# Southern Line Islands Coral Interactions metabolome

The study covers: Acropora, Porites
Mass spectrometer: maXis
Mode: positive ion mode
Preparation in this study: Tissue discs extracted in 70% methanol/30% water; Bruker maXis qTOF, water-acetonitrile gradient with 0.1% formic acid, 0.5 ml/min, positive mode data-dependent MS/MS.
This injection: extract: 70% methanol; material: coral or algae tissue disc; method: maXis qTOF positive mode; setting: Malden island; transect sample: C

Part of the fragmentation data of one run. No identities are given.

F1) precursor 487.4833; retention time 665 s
* 125.046,436
* 125.091,384
* 150.121,339
* 158.988,549
* 159.147,339
* 163.101,361
* 191.099,323
* 197.898,361
* 205.082,316
* 216.965,361
* 217.015,391
* 219.108,466
* 223.124,316
* 241.005,429
* 252.144,323
* 264.191,414
* 274.220,354
* 311.184,339
* 331.314,323
* 333.266,489
* 335.173,323
* 361.266,339
* 397.414,323
* 401.287,323
* 401.404,331
* 419.363,316
* 419.705,436
* 427.382,354
* 442.370,323
* 444.332,459
* 445.425,354
* 452.361,316
* 485.364,331
* 485.397,391
* 485.487,1000
* 485.872,354

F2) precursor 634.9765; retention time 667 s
* 123.102,42
* 137.084,42
* 158.992,182
* 191.215,43
* 193.113,44
* 194.235,43
* 214.069,40
* 219.137,43
* 226.990,1000
* 228.994,40
* 231.173,55
* 261.232,44
* 279.204,49
* 286.234,47
* 290.198,46
* 318.082,52
* 361.279,49
* 368.450,50
* 375.386,40
* 376.378,43
* 476.389,46
* 539.523,58
* 546.513,44
* 567.430,50
* 587.669,41
* 598.980,44
* 612.008,49
* 624.624,44
* 631.557,86
* 631.595,59
* 631.666,149
* 632.526,84
* 632.606,48
* 632.669,57
* 633.225,97
* 633.471,61

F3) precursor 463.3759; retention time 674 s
* 123.058,86
* 136.135,90
* 137.079,86
* 137.154,95
* 156.098,83
* 165.120,81
* 172.140,83
* 175.115,83
* 192.146,81
* 193.118,108
* 233.154,81
* 247.182,81
* 265.152,84
* 275.172,92
* 291.270,130
* 293.141,95
* 305.221,90
* 307.203,90
* 332.248,86
* 333.297,88
* 335.274,151
* 338.232,103
* 349.329,83
* 373.397,81
* 389.291,83
* 403.182,88
* 403.396,112
* 404.350,84
* 405.395,81
* 438.303,90
* 447.346,81
* 461.311,101
* 461.364,277
* 461.391,134
* 461.437,143
* 463.380,1000

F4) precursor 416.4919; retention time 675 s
* 114.109,455
* 123.136,445
* 127.058,404
* 135.105,384
* 147.087,424
* 163.103,515
* 170.119,414
* 177.116,374
* 183.073,475
* 189.909,505
* 191.104,1000
* 193.125,465
* 195.131,445
* 206.134,596
* 207.141,374
* 228.128,374
* 233.207,556
* 235.129,404
* 237.153,394
* 263.210,445
* 279.215,445
* 280.263,434
* 291.279,404
* 299.217,424
* 301.201,485
* 308.181,384
* 313.260,475
* 321.268,414
* 332.258,384
* 345.256,384
* 361.280,414
* 361.365,384
* 362.380,445
* 371.301,455
* 374.303,404
* 397.404,394

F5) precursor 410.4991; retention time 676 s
* 100.124,148
* 123.059,141
* 125.037,160
* 125.962,129
* 135.137,137
* 137.114,156
* 145.126,168
* 146.015,160
* 155.131,191
* 158.086,121
* 158.179,1000
* 163.179,145
* 164.946,160
* 172.198,211
* 186.214,121
* 197.857,129
* 235.177,172
* 236.167,121
* 237.144,145
* 249.148,148
* 275.207,160
* 297.178,152
* 307.237,152
* 309.214,164
* 342.199,121
* 343.264,188
* 343.293,246
* 347.262,156
* 350.250,133
* 351.205,172
* 351.244,184
* 362.314,172
* 396.378,172
* 408.316,203
* 410.502,613

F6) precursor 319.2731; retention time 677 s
* 91.068,516
* 99.095,400
* 108.096,379
* 108.113,158
* 147.106,347
* 151.100,421
* 163.171,347
* 187.126,453
* 189.067,684
* 193.120,411
* 193.821,189
* 205.118,368
* 207.095,358
* 223.128,316
* 249.189,379
* 261.185,568
* 262.215,116
* 263.206,442
* 303.116,337
* 317.254,1000
* 319.272,189

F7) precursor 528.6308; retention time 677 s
* 107.103,57
* 129.032,57
* 135.026,72
* 158.987,68
* 177.116,64
* 181.106,63
* 207.138,63
* 218.123,59
* 226.284,58
* 243.982,60
* 250.293,59
* 254.286,59
* 255.863,65
* 263.170,55
* 278.054,57
* 279.199,68
* 319.271,123
* 332.260,72
* 380.324,55
* 415.320,55
* 443.454,84
* 459.343,59
* 459.465,55
* 460.430,96
* 461.400,96
* 525.377,68
* 525.426,60
* 525.695,1000
* 525.948,86
* 526.438,68
* 526.605,58
* 526.700,286
* 526.798,62
* 526.940,107
* 526.985,59
* 528.637,466

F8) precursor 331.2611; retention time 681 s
* 121.125,255
* 123.131,261
* 125.060,176
* 139.058,176
* 174.076,239
* 179.130,122
* 179.893,154
* 184.141,213
* 210.903,239
* 214.794,48
* 239.877,239
* 241.303,80
* 263.119,197
* 263.168,144
* 263.785,309
* 273.227,64
* 275.183,287
* 277.152,128
* 277.182,223
* 279.786,271
* 295.130,165
* 301.195,282
* 331.262,1000

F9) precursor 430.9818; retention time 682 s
* 56.078,135
* 79.109,103
* 116.074,110
* 122.117,133
* 123.131,103
* 150.150,113
* 158.987,1000
* 164.091,128
* 193.107,198
* 226.984,206
* 237.153,138
* 245.204,110
* 255.106,105
* 265.222,100
* 282.226,120
* 289.186,103
* 289.295,100
* 292.295,105
* 295.202,133
* 305.203,115
* 311.345,98
* 326.258,98
* 334.270,100
* 343.224,98
* 343.307,123
* 355.237,103
* 360.218,108
* 371.316,95
* 372.247,145
* 373.292,143
* 375.206,100
* 375.372,105
* 393.803,100
* 429.333,183
* 429.343,155
* 429.378,148

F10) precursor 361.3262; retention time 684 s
* 90.991,412
* 106.077,530
* 125.073,506
* 137.070,530
* 158.988,1000
* 184.233,353
* 187.133,471
* 205.121,412
* 217.152,541
* 219.098,506
* 219.133,694
* 221.156,541
* 221.195,612
* 226.986,541
* 227.062,459
* 231.141,471
* 247.176,635
* 261.063,353
* 268.330,447
* 276.149,365
* 276.211,612
* 287.203,518
* 291.201,353
* 300.216,376
* 303.195,824
* 304.216,412
* 305.178,388
* 305.262,388
* 311.174,588
* 325.259,518
* 345.210,424
* 346.276,376
* 359.279,388
* 359.296,400
* 359.320,730
* 361.330,624

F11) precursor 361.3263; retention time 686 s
* 98.052,273
* 109.119,333
* 123.106,508
* 124.104,303
* 125.112,288
* 129.089,356
* 149.078,250
* 154.080,348
* 158.893,318
* 158.989,1000
* 163.100,432
* 177.967,379
* 179.014,333
* 179.098,311
* 179.167,364
* 201.163,326
* 207.124,295
* 222.125,394
* 229.205,280
* 235.131,311
* 243.069,333
* 249.248,341
* 259.130,439
* 275.260,341
* 277.225,280
* 289.223,250
* 291.282,258
* 293.218,258
* 301.269,402
* 304.317,333
* 305.213,348
* 316.262,303
* 329.227,295
* 332.834,265
* 352.179,326
* 359.280,576

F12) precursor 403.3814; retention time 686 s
* 122.077,578
* 136.130,470
* 138.045,458
* 179.095,470
* 191.095,458
* 199.777,470
* 211.200,602
* 221.123,470
* 235.167,578
* 247.135,602
* 247.173,578
* 249.161,470
* 251.163,494
* 255.192,470
* 259.198,518
* 261.169,470
* 266.185,506
* 279.204,530
* 301.262,482
* 301.314,639
* 305.190,578
* 327.244,470
* 331.267,1000
* 332.293,470
* 344.733,470
* 345.225,506
* 346.306,542
* 347.199,482
* 358.189,506
* 359.214,566
* 370.257,602
* 386.357,506
* 387.313,614
* 389.285,590
* 401.331,482
* 401.371,975

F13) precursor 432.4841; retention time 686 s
* 90.990,115
* 110.120,112
* 121.985,126
* 150.121,143
* 153.037,121
* 158.904,146
* 158.993,1000
* 181.017,115
* 190.099,155
* 191.141,132
* 193.078,115
* 193.119,118
* 198.220,132
* 215.166,112
* 226.990,180
* 235.143,143
* 265.160,118
* 271.194,129
* 305.290,112
* 319.280,135
* 320.253,124
* 321.230,129
* 329.343,135
* 331.206,110
* 331.261,126
* 333.219,118
* 345.273,194
* 345.340,256
* 347.326,126
* 348.336,115
* 357.305,160
* 361.240,112
* 363.369,124
* 404.245,129
* 415.355,197
* 429.383,138

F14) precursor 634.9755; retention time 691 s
* 90.997,75
* 123.071,95
* 149.130,69
* 158.997,97
* 169.083,69
* 195.141,72
* 204.175,68
* 226.997,1000
* 257.087,66
* 283.203,70
* 293.195,66
* 295.002,134
* 296.935,72
* 305.736,69
* 307.214,75
* 329.218,66
* 335.208,66
* 362.998,163
* 365.278,135
* 376.359,72
* 377.325,78
* 394.289,72
* 403.380,91
* 444.285,69
* 471.484,82
* 487.385,66
* 501.357,76
* 522.695,101
* 523.385,70
* 565.478,73
* 589.992,79
* 610.202,85
* 631.615,70
* 632.573,70
* 632.624,88
* 633.469,73

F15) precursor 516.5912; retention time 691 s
* 106.965,551
* 107.989,741
* 123.070,506
* 123.108,517
* 151.106,506
* 158.995,528
* 191.224,539
* 215.137,506
* 219.185,539
* 226.997,933
* 289.187,573
* 289.275,483
* 295.213,652
* 300.969,506
* 305.248,551
* 327.332,573
* 389.353,483
* 429.415,730
* 453.453,629
* 457.493,663
* 459.353,730
* 472.511,596
* 481.034,483
* 484.349,517
* 491.666,494
* 499.469,494
* 514.466,1000

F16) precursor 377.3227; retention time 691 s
* 109.125,145
* 135.032,182
* 135.903,150
* 137.161,280
* 158.994,215
* 166.156,145
* 175.070,182
* 175.176,238
* 185.132,224
* 203.141,168
* 203.183,150
* 205.165,229
* 207.178,135
* 213.142,220
* 237.159,201
* 243.038,266
* 247.207,145
* 252.145,150
* 263.216,154
* 264.208,164
* 265.196,229
* 266.205,224
* 277.100,234
* 277.239,234
* 279.218,164
* 279.245,187
* 287.261,234
* 290.312,168
* 311.183,154
* 315.269,206
* 317.227,159
* 319.215,234
* 321.274,150
* 342.315,178
* 375.319,1000
* 375.369,182

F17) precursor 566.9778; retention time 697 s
* 79.038,60
* 90.992,64
* 109.123,56
* 123.104,57
* 147.138,62
* 158.994,321
* 159.149,57
* 165.156,53
* 173.008,60
* 191.143,76
* 191.176,67
* 209.155,59
* 212.189,66
* 226.993,1000
* 227.997,60
* 237.158,57
* 249.203,67
* 256.317,59
* 262.195,59
* 278.199,57
* 281.880,64
* 284.335,69
* 287.266,63
* 295.002,62
* 303.212,56
* 315.263,59
* 375.383,63
* 403.112,70
* 409.455,60
* 427.336,56
* 446.456,56
* 501.561,74
* 563.489,111
* 563.958,92
* 564.490,120
* 564.558,55

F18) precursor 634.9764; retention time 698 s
* 117.109,60
* 211.927,60
* 226.991,1000
* 228.999,56
* 234.214,64
* 293.195,65
* 294.991,167
* 296.174,62
* 306.324,55
* 332.320,57
* 333.333,56
* 339.063,54
* 352.348,56
* 362.990,479
* 363.987,117
* 364.995,60
* 367.288,62
* 430.990,290
* 431.763,55
* 433.412,55
* 437.262,62
* 442.447,62
* 469.493,61
* 519.607,65
* 522.677,83
* 523.489,55
* 567.363,56
* 573.549,56
* 579.388,66
* 598.653,59
* 608.988,55
* 631.469,59
* 631.627,79
* 631.733,57
* 632.489,65
* 632.639,78

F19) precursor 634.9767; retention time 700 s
* 109.044,63
* 158.989,148
* 172.119,75
* 181.222,67
* 213.175,58
* 222.974,68
* 226.989,1000
* 227.992,118
* 243.991,70
* 249.183,63
* 260.170,59
* 278.310,68
* 294.995,68
* 321.180,59
* 325.945,84
* 345.325,60
* 362.989,123
* 364.003,68
* 385.212,60
* 403.456,71
* 407.255,60
* 419.301,60
* 419.379,59
* 430.998,59
* 451.382,63
* 498.978,64
* 503.452,62
* 531.569,67
* 565.384,67
* 575.470,70
* 598.504,63
* 631.540,90
* 632.473,90
* 632.516,125
* 632.609,126
* 632.685,62

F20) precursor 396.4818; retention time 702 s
* 107.103,322
* 111.132,301
* 123.137,438
* 132.120,260
* 138.157,288
* 149.118,343
* 163.170,274
* 179.022,343
* 189.022,301
* 205.119,322
* 207.125,322
* 229.119,260
* 235.212,349
* 266.328,349
* 279.199,260
* 279.238,288
* 283.167,349
* 284.341,329
* 285.342,267
* 293.178,294
* 296.267,329
* 308.380,404
* 324.209,301
* 326.396,267
* 327.169,308
* 335.244,260
* 336.254,343
* 340.240,294
* 354.897,377
* 378.463,589
* 379.271,288
* 379.468,343
* 381.390,274
* 394.286,308
* 394.404,260
* 396.487,1000

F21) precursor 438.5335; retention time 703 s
* 111.139,358
* 113.147,339
* 115.099,404
* 123.061,542
* 137.076,431
* 164.945,441
* 193.100,358
* 195.133,376
* 207.172,450
* 209.113,395
* 219.097,358
* 233.208,495
* 247.175,459
* 251.244,404
* 277.261,385
* 284.351,495
* 285.114,376
* 303.171,349
* 306.086,514
* 337.289,367
* 349.294,532
* 360.244,431
* 367.189,367
* 369.210,459
* 369.234,413
* 370.114,413
* 371.214,495
* 372.228,670
* 372.256,404
* 392.074,450
* 405.392,431
* 436.269,422
* 436.302,514
* 436.327,413
* 436.383,569
* 436.521,1000

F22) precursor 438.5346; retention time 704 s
* 107.113,76
* 111.137,82
* 134.105,114
* 137.029,83
* 137.081,131
* 151.178,76
* 173.156,95
* 177.115,82
* 181.118,120
* 190.056,76
* 193.230,99
* 200.224,87
* 214.244,85
* 219.173,89
* 225.113,82
* 233.254,76
* 242.289,142
* 243.251,85
* 244.112,78
* 249.189,89
* 255.124,82
* 260.288,78
* 268.339,76
* 275.170,104
* 279.163,89
* 303.140,83
* 317.235,87
* 371.222,78
* 377.321,76
* 393.367,80
* 412.359,82
* 415.753,127
* 436.295,85
* 436.333,112
* 436.388,97
* 438.538,1000

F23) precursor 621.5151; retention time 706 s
* 137.162,172
* 158.986,145
* 175.134,112
* 179.200,123
* 185.156,115
* 195.208,139
* 211.141,126
* 216.960,167
* 223.151,112
* 226.986,232
* 236.055,117
* 251.133,145
* 266.024,134
* 277.113,137
* 293.172,186
* 302.121,117
* 307.130,115
* 311.348,137
* 318.170,128
* 322.220,126
* 324.056,115
* 349.261,115
* 377.250,128
* 391.265,126
* 417.088,134
* 441.224,120
* 479.142,115
* 483.367,303
* 491.370,123
* 491.489,120
* 520.662,317
* 521.678,131
* 595.820,126
* 619.485,339
* 619.586,186
* 621.519,1000

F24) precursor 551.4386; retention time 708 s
* 122.116,151
* 123.058,231
* 147.122,144
* 155.098,157
* 159.006,186
* 179.170,160
* 208.979,170
* 212.165,167
* 226.987,138
* 262.219,157
* 265.150,163
* 279.164,141
* 279.242,189
* 281.250,141
* 286.235,147
* 303.175,189
* 319.243,144
* 345.077,141
* 345.180,141
* 419.282,144
* 419.383,157
* 451.319,183
* 464.568,147
* 481.325,144
* 483.353,205
* 488.464,147
* 491.385,144
* 491.456,192
* 526.742,179
* 549.398,272
* 549.445,378
* 549.562,244
* 551.436,1000

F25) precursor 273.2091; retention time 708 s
* 78.954,377
* 105.086,254
* 123.068,451
* 134.119,295
* 163.892,303
* 172.142,295
* 176.169,262
* 186.156,336
* 203.136,262
* 230.152,369
* 247.173,369
* 259.175,287
* 273.210,1000

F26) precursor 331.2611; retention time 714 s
* 53.046,352
* 99.059,407
* 102.976,445
* 103.974,741
* 123.103,982
* 123.147,648
* 159.133,723
* 165.048,222
* 177.057,370
* 184.146,630
* 187.186,333
* 198.173,556
* 205.127,815
* 215.162,648
* 238.268,593
* 244.150,593
* 252.813,518
* 262.162,630
* 273.218,723
* 275.172,704
* 277.193,685
* 306.210,778
* 317.263,667
* 328.807,241
* 329.262,723
* 329.341,1000

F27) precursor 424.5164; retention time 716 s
* 114.113,202
* 119.108,244
* 125.134,211
* 137.081,216
* 149.166,235
* 151.176,314
* 154.909,188
* 155.047,249
* 161.124,263
* 163.102,211
* 164.111,193
* 165.117,174
* 172.202,1000
* 173.201,244
* 173.223,197
* 174.206,197
* 181.115,178
* 183.089,211
* 186.222,197
* 197.150,188
* 209.121,253
* 219.178,221
* 221.201,211
* 226.997,202
* 230.075,225
* 233.159,253
* 239.206,183
* 251.165,207
* 277.194,183
* 293.193,329
* 301.164,178
* 301.700,230
* 305.209,174
* 311.202,193
* 358.358,188
* 422.442,188

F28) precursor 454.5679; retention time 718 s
* 109.126,650
* 113.078,542
* 115.072,578
* 131.988,518
* 138.169,626
* 156.992,554
* 162.179,626
* 181.161,506
* 183.001,518
* 187.225,506
* 192.226,675
* 200.239,626
* 205.051,566
* 227.180,566
* 239.152,554
* 252.932,723
* 260.172,675
* 275.289,530
* 280.205,506
* 315.222,566
* 331.268,578
* 336.304,566
* 365.261,578
* 366.026,530
* 378.693,699
* 385.208,542
* 413.353,518
* 452.349,1000

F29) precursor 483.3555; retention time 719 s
* 141.187,296
* 153.088,325
* 169.077,249
* 181.115,260
* 223.008,320
* 236.151,260
* 239.179,266
* 255.210,243
* 269.217,272
* 317.190,278
* 329.220,278
* 347.211,260
* 351.333,237
* 352.359,272
* 353.272,284
* 355.265,231
* 359.313,231
* 369.072,243
* 370.254,260
* 381.309,225
* 387.459,290
* 393.319,225
* 401.286,225
* 419.446,331
* 421.384,272
* 423.344,260
* 425.332,284
* 439.367,254
* 448.514,260
* 449.335,432
* 451.354,550
* 452.383,260
* 481.185,266
* 481.357,1000
* 481.425,308

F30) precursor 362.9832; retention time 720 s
* 131.990,119
* 149.049,133
* 154.087,122
* 155.848,116
* 157.019,133
* 158.995,473
* 159.996,125
* 165.084,116
* 173.049,108
* 177.171,130
* 179.177,136
* 181.114,113
* 193.120,122
* 217.169,130
* 222.158,130
* 226.991,405
* 235.138,110
* 237.190,116
* 239.169,122
* 246.261,147
* 250.162,110
* 259.202,127
* 277.263,122
* 287.177,125
* 301.046,130
* 301.257,113
* 303.210,184
* 304.180,145
* 305.218,119
* 322.171,110
* 323.172,147
* 344.252,113
* 360.353,125
* 361.229,300
* 361.307,841
* 361.338,1000

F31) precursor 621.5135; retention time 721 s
* 95.031,329
* 111.140,413
* 134.114,308
* 169.020,385
* 196.142,420
* 205.155,371
* 209.103,308
* 220.157,294
* 223.174,301
* 225.164,329
* 269.183,315
* 271.031,336
* 281.198,294
* 298.365,336
* 309.252,294
* 311.250,315
* 324.365,329
* 379.246,336
* 418.254,371
* 427.348,322
* 427.381,329
* 444.306,301
* 445.502,434
* 464.909,336
* 483.379,490
* 520.685,791
* 521.690,315
* 522.709,364
* 538.745,350
* 559.510,392
* 586.977,350
* 606.779,490
* 618.712,322
* 619.494,965
* 619.514,965
* 619.521,1000

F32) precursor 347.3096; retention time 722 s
* 96.038,667
* 111.068,737
* 123.139,877
* 125.122,684
* 139.140,754
* 162.162,807
* 163.183,631
* 165.159,561
* 173.161,719
* 192.920,105
* 193.128,597
* 202.038,701
* 205.151,474
* 213.145,772
* 231.049,597
* 233.905,649
* 235.137,544
* 237.186,403
* 259.217,123
* 273.098,351
* 273.298,544
* 277.195,316
* 281.189,807
* 287.206,351
* 289.183,491
* 289.261,561
* 290.206,631
* 291.204,544
* 291.231,1000
* 301.155,684
* 301.231,877
* 302.219,456
* 318.237,649
* 319.264,597
* 345.244,825
* 345.307,597

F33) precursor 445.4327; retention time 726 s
* 109.115,209
* 151.063,258
* 158.990,373
* 166.142,218
* 179.019,204
* 187.173,218
* 189.046,258
* 189.114,196
* 193.165,204
* 203.187,196
* 216.053,213
* 222.259,244
* 233.106,196
* 239.199,191
* 242.963,204
* 244.872,227
* 253.183,307
* 267.177,191
* 277.153,196
* 277.242,258
* 295.199,218
* 305.234,196
* 317.219,191
* 318.315,222
* 334.321,204
* 345.244,191
* 359.318,276
* 375.407,213
* 377.330,227
* 385.212,196
* 389.385,236
* 427.275,213
* 443.271,231
* 443.385,596
* 443.426,293
* 445.436,1000

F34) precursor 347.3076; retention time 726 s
* 107.079,672
* 109.080,590
* 123.071,524
* 123.101,738
* 147.037,180
* 149.161,770
* 159.091,902
* 171.118,836
* 173.149,853
* 196.139,213
* 201.158,541
* 220.024,607
* 233.109,590
* 235.142,672
* 251.855,508
* 258.033,524
* 259.179,656
* 262.177,574
* 263.168,508
* 273.204,410
* 278.194,377
* 283.213,492
* 287.166,623
* 287.248,770
* 289.172,754
* 289.195,541
* 291.203,1000
* 291.282,410
* 294.286,459
* 305.214,164
* 316.099,590
* 329.238,229
* 331.242,557
* 345.288,853
* 347.310,524

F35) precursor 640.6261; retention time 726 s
* 159.001,239
* 206.211,194
* 213.146,190
* 217.166,259
* 226.988,405
* 233.130,190
* 243.991,206
* 277.202,182
* 279.221,186
* 299.026,186
* 299.182,198
* 319.203,251
* 367.264,223
* 371.226,344
* 385.333,1000
* 385.370,215
* 386.334,227
* 393.219,211
* 434.991,227
* 443.442,182
* 459.317,215
* 503.341,219
* 511.443,182
* 513.498,186
* 528.944,202
* 576.367,251
* 583.575,186
* 583.643,215
* 583.702,211
* 608.494,202
* 621.670,186
* 637.474,287
* 637.518,352
* 638.533,332
* 640.622,725

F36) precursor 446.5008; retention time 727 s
* 90.917,339
* 106.966,369
* 123.105,439
* 133.105,415
* 158.989,346
* 165.077,339
* 178.139,408
* 183.093,346
* 201.114,346
* 223.201,354
* 226.985,339
* 235.166,554
* 239.132,492
* 261.193,408
* 262.155,369
* 273.221,354
* 276.706,385
* 279.158,477
* 295.254,469
* 299.208,446
* 305.270,362
* 309.216,346
* 341.269,362
* 360.318,377
* 381.351,392
* 385.369,408
* 388.308,346
* 389.257,362
* 399.300,508
* 402.434,339
* 429.355,439
* 431.338,369
* 443.416,346
* 444.376,1000
* 444.417,793
* 446.499,623

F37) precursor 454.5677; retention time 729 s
* 95.102,595
* 125.114,468
* 158.993,468
* 165.079,532
* 165.191,620
* 172.158,583
* 181.018,481
* 189.048,506
* 193.093,620
* 197.122,506
* 212.272,557
* 216.964,481
* 223.135,607
* 227.239,506
* 229.097,519
* 230.287,1000
* 250.160,671
* 256.316,595
* 299.359,481
* 310.190,607
* 315.206,519
* 324.285,468
* 341.277,519
* 347.245,494
* 350.174,532
* 373.345,468
* 379.307,519
* 389.351,519
* 419.454,607
* 439.471,519
* 451.334,1000
* 451.402,494
* 452.346,785
* 452.416,570
* 452.667,595

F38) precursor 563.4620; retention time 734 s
* 50.006,71
* 124.069,83
* 135.065,73
* 153.077,76
* 158.990,316
* 165.111,73
* 226.992,1000
* 274.234,71
* 284.340,130
* 286.222,84
* 306.222,83
* 321.258,81
* 322.229,79
* 351.231,76
* 358.253,81
* 359.277,73
* 361.088,83
* 361.262,79
* 363.285,84
* 379.320,76
* 406.384,83
* 424.933,76
* 451.319,79
* 473.515,118
* 476.504,73
* 495.361,75
* 500.439,88
* 522.659,78
* 531.570,76
* 560.567,86
* 560.610,185
* 561.430,164
* 561.470,133
* 561.511,102
* 561.547,105
* 561.633,109

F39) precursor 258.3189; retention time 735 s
* 121.124,1000
* 121.979,348
* 122.125,116
* 142.094,268
* 179.017,125
* 188.097,375
* 189.012,375
* 256.248,544

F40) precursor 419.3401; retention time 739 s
* 123.066,214
* 135.145,297
* 153.092,219
* 156.104,245
* 158.992,214
* 173.072,229
* 177.123,214
* 193.124,578
* 194.153,255
* 201.120,234
* 215.225,208
* 216.969,266
* 217.130,255
* 223.902,240
* 237.141,234
* 252.215,229
* 263.220,229
* 277.196,234
* 298.354,214
* 301.187,224
* 302.256,250
* 309.192,333
* 329.215,266
* 331.255,229
* 331.324,380
* 347.283,234
* 351.349,255
* 361.208,271
* 363.212,245
* 372.308,240
* 373.342,214
* 401.380,339
* 417.288,422
* 417.349,1000
* 417.368,328
* 417.386,656
